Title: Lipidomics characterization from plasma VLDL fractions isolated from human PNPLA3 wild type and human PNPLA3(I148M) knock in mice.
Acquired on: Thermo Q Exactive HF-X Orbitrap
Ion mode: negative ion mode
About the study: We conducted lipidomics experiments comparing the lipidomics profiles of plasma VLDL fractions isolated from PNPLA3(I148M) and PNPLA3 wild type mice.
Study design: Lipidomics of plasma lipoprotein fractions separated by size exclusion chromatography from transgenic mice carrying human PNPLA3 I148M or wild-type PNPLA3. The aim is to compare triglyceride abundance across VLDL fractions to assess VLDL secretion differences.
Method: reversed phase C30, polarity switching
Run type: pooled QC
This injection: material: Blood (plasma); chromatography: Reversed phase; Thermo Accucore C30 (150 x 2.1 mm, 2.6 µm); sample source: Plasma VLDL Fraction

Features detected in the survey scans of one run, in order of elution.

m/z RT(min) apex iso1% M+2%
586.5347 24.88 1.2e5 - -
804.8279 24.89 2.2e5 - -
748.7648 24.89 1.7e5 - -
1171.9925 24.89 1.7e5 - -
878.8611 24.89 1.1e5 - -
552.8775 24.91 3.4e5 - -
761.6060 24.91 2.2e5 - -
1965.9350 24.91 2.0e5 - -
973.0160 24.91 1.8e5 - -
514.9220 24.91 1.7e5 - -
763.6053 24.91 1.4e5 - -
692.7024 24.91 1.0e5 - -
384.0835 24.91 1.0e5 - -
278.1110 24.92 1.5e5 - -
829.8762 24.92 1.3e5 - -
371.9017 24.92 1.1e5 - -
313.0469 24.92 1.1e5 - -
507.8761 24.92 9.0e4 - -
486.9519 24.92 8.7e4 - -
280.0901 24.93 1.9e5 - -
317.0967 24.93 1.7e5 - -
292.0904 24.93 1.5e5 - -
314.1091 24.93 1.5e5 - -
776.7962 24.93 1.4e5 - -
556.8710 24.93 1.4e5 - -
460.8920 24.93 1.3e5 - -
262.1237 24.93 1.2e5 - -
798.6078 24.95 2.4e5 - -
714.6252 24.95 1.8e5 - -
636.6393 24.95 1.6e5 - -
850.8321 24.95 1.5e5 - -
832.8592 24.95 1.5e5 - -
248.8285 24.95 1.4e5 - -
627.5820 24.95 1.4e5 - -
511.4368 24.95 1.4e5 - -
1200.0218 24.95 1.3e5 - -
300.9762 24.95 1.3e5 - -
294.9535 24.95 1.3e5 - -
394.9760 24.95 1.1e5 - -
248.9369 24.96 1.9e5 - -
